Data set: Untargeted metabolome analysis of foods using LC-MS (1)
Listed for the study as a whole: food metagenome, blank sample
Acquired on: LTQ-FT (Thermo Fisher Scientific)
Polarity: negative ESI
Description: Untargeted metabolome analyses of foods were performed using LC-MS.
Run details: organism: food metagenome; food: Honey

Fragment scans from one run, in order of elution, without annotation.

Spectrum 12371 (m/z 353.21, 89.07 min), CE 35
337.37   21
336.22   8
335.27   100
309.24   51
259.32   14

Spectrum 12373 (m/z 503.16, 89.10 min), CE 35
501.59   10
485.14   38
466.98   9
465.30   8
461.09   17
460.48   11
459.37   28
457.59   5
451.47   9
444.06   12
442.75   13
441.14   6
438.48   4
434.81   17
427.36   5
425.92   14
421.79   7
419.18   7
401.33   6
369.51   4
355.45   8
341.28   36
323.17   100
317.33   5
284.33   7
280.85   16
263.14   17
250.49   5
245.13   5
232.93   5
221.10   32
192.90   8
186.17   8
178.99   38
161.02   22
143.02   6

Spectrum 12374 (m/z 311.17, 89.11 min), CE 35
311.25   21
293.25   44
283.15   5
267.31   15
254.05   4
249.17   35
247.28   6
238.86   5
211.00   6
198.20   5
197.07   17
184.01   17
183.02   100

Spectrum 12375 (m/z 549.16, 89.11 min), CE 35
531.56   13
530.54   5
527.61   7
520.98   4
513.18   7
507.54   5
503.36   100
486.22   5
387.28   13
290.13   4

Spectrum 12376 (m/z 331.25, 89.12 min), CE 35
313.25   100
287.34   34
269.21   4
251.16   18
235.15   7
234.20   7
154.86   4

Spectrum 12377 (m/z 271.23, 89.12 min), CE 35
255.31   10
253.18   100
251.23   5
235.25   8
227.09   38
225.19   56
191.12   4
177.02   4
131.29   4
113.99   4

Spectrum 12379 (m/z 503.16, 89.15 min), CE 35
486.13   6
485.17   96
483.29   4
475.21   8
474.59   11
459.54   23
457.20   12
456.28   18
450.32   7
448.93   5
447.70   4
445.06   19
441.02   39
439.34   9
434.75   8
430.96   8
420.89   12
415.42   9
413.48   22
409.59   4
383.55   4
371.13   10
361.48   10
347.14   5
341.24   84
323.11   100
280.80   22
263.00   41
253.24   4
220.96   44
219.00   21
179.08   47
160.92   57
152.76   7

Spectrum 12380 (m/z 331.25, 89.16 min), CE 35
313.24   100
295.38   9
287.27   27
269.29   5
253.25   8
251.21   14

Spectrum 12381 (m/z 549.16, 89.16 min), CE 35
531.15   15
506.33   5
503.26   100
280.96   6

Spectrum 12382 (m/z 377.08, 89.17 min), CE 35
359.34   14
358.68   7
342.00   4
341.27   33
340.61   5
332.52   9
331.11   6
297.37   100
289.40   6
281.12   6
280.48   5
262.62   10
250.83   7
220.98   14
178.87   26
161.00   39

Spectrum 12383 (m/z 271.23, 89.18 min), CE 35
255.24   7
253.18   100
241.03   7
235.28   18
228.21   7
227.18   44
225.23   53
209.21   11
199.00   9
197.25   5
175.17   7
167.54   4

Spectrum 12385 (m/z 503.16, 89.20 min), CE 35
488.84   15
485.22   34
484.24   4
467.22   8
462.55   7
459.50   12
457.32   7
447.34   7
441.43   8
428.31   11
412.61   5
357.17   6
340.94   47
323.14   100
321.62   11
314.20   5
292.24   8
280.92   9
277.36   6
275.00   4
262.77   28
245.31   6
221.13   62
205.86   5
201.24   10
183.23   7
179.02   22
160.91   47

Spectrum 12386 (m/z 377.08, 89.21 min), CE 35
359.34   17
358.61   8
341.08   30
333.23   9
317.19   5
297.31   100
250.81   9
237.96   5
221.14   13
179.04   28
178.43   5
160.97   39

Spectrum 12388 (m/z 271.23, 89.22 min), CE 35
255.20   9
253.20   100
235.29   8
227.06   29
225.34   31
209.30   16

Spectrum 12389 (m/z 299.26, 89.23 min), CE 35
284.16   5
283.09   40
281.19   100
271.88   6
263.19   13
256.36   9
255.42   46
254.58   17
253.33   45
239.45   10
238.17   6
237.23   23
221.13   7
211.08   5
183.90   7
169.17   4
143.01   5

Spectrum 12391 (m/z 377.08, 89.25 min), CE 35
359.40   13
358.62   11
341.05   20
333.14   10
314.55   4
309.13   5
297.24   100
262.82   10
250.94   9
243.29   4
221.16   12
178.98   55
161.07   34
143.03   5
113.16   4

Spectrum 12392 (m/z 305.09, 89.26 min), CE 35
287.12   100
286.43   73
285.34   5
277.13   5
275.05   11
262.35   13
261.24   22
259.40   6
257.21   8
251.05   5
244.78   9
233.24   15
231.15   8
220.82   5
215.06   25
214.38   10
203.11   7
199.16   8
197.35   11
193.10   8
185.09   15
178.98   15
171.18   6
167.06   13
161.05   37
152.94   9
147.02   6
143.03   54
140.87   5
130.98   11
126.95   10
125.04   18
112.99   24
111.01   8
101.07   5
96.90   15

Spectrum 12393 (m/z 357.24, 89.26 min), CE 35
341.31   100

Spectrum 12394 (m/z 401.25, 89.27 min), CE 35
383.28   100
339.31   23
321.32   44
311.25   5
295.48   6
144.92   11

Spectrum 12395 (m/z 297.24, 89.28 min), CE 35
279.25   66
269.49   4
253.27   100
251.23   7
235.23   6
225.19   6
184.01   11
183.05   67

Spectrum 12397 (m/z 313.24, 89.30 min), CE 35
297.16   10
295.15   100
269.28   20
267.28   21
253.31   41
251.24   64
249.12   7
241.33   7
233.19   4
219.14   5
213.29   12
211.34   8
199.25   11
197.28   23
186.09   8
184.89   14
183.07   4

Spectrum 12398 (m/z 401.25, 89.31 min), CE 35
383.24   100
339.14   11
321.35   33
311.20   7
295.33   5
144.99   6

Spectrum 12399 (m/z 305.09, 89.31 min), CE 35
289.53   9
287.12   100
286.10   37
277.20   10
274.93   21
269.25   10
263.06   6
261.59   26
260.83   15
257.31   10
245.19   7
233.17   5
227.12   6
225.34   8
217.14   6
215.07   34
208.93   7
207.02   14
197.44   5
195.28   6
188.88   6
185.06   8
168.97   10
167.12   8
165.19   5
160.93   29
158.92   10
155.03   7
153.06   10
142.94   80
139.07   6
126.95   18
125.01   23
118.87   11
112.91   24
100.93   17

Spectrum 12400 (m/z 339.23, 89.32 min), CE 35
339.26   8
323.34   48
321.33   100
295.28   34
293.10   5
275.23   7
271.19   5
267.11   4
238.92   4
197.11   9
184.02   13
182.97   90
169.77   4

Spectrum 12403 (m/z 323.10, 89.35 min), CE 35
305.16   56
279.26   13
275.08   5
235.11   7
233.05   84
221.05   17
215.12   4
203.05   9
178.95   20
167.00   6
161.00   100
142.91   27
130.89   8
124.90   16
112.99   32
100.93   24

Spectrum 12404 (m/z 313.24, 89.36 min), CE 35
313.28   8
297.17   6
295.21   100
285.18   5
269.26   31
267.31   7
253.27   47
251.23   41
213.19   15
197.17   5
184.95   10
183.91   6
183.14   4

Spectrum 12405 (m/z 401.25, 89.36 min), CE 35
383.21   100
339.26   20
321.36   40
311.34   5
295.38   8

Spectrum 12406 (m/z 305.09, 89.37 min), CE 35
287.27   90
286.45   54
275.12   46
269.25   11
263.26   5
261.79   22
260.83   39
257.19   8
245.07   40
217.35   7
214.87   46
213.16   8
206.18   18
196.80   6
187.05   11
184.76   11
178.96   17
176.98   9
175.04   7
167.04   9
164.86   11
160.99   62
154.91   11
153.06   8
149.21   6
142.81   100
128.98   9
127.03   27
125.06   21
122.98   17
121.09   5
119.02   36
112.90   21
100.94   20
97.02   12
86.83   6

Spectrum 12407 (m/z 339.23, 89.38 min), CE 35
323.21   40
321.24   100
311.26   5
295.22   26
293.05   7
271.31   5
225.33   7
197.10   9
184.13   10
182.99   63

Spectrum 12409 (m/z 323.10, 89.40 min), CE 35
305.17   45
293.17   6
275.14   5
235.20   8
233.12   62
221.07   20
214.92   7
203.06   17
185.13   4
178.96   18
166.99   4
160.96   100
154.75   5
143.00   28
130.86   5
124.95   7
119.02   6
112.97   30
100.91   25

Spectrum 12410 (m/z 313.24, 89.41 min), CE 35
313.06   7
297.20   10
295.19   92
294.48   5
277.34   6
269.19   40
267.21   15
253.29   70
251.22   100
249.15   10
239.25   6
235.16   5
233.21   6
213.26   21
199.17   12
197.20   21
186.05   6
185.10   21
125.06   5

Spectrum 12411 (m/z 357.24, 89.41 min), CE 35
341.28   15
340.17   5
339.27   100
323.27   8
299.40   7

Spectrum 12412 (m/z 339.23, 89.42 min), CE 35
339.03   7
323.28   24
321.25   100
295.27   22
293.19   7
271.28   5
197.06   5
183.93   13
182.96   57

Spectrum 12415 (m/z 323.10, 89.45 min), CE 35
305.12   57
293.08   11
279.21   9
275.14   7
255.17   4
235.11   7
233.09   85
220.93   10
214.94   5
203.04   18
178.95   16
161.01   100
142.97   24
130.88   8
125.04   10
118.93   4
112.92   31
100.96   23

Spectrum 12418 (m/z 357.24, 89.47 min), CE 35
341.29   20
339.25   100
323.43   8
313.38   5
299.19   6
285.08   6

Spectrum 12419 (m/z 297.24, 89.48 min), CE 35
281.32   20
279.24   48
253.38   100
251.20   13
239.35   8
237.35   6
224.93   7
211.96   12
199.15   9
198.23   8
197.16   5
184.08   23
182.99   45
160.01   4
155.20   6
151.18   8
141.13   10

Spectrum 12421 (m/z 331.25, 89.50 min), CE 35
313.32   100
311.10   5
295.32   7
289.45   4
287.11   13
285.13   10
269.20   13
267.17   5
251.24   26

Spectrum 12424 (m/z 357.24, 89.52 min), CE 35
341.33   22
339.38   100
323.31   6
313.38   5
299.22   5
285.26   5
271.14   6
263.32   4
231.10   4
229.19   5

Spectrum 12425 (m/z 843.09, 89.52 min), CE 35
826.72   20
825.41   44
824.48   100
815.74   44
807.02   86
799.27   11
798.22   22
795.84   36
525.88   21
512.49   22
495.36   13
339.24   61

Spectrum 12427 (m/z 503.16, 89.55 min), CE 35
486.29   12
485.26   32
484.55   18
483.25   7
472.01   15
467.13   18
459.74   20
459.02   20
457.25   6
447.41   7
441.26   5
429.94   10
428.27   4
423.53   6
419.38   10
413.48   16
412.76   14
411.94   10
391.15   10
367.10   8
359.31   7
341.22   70
327.40   10
323.10   100
321.24   5
289.94   7
280.77   29
262.90   10
257.21   6
247.31   10
232.91   8
221.08   33
179.02   65
161.06   22
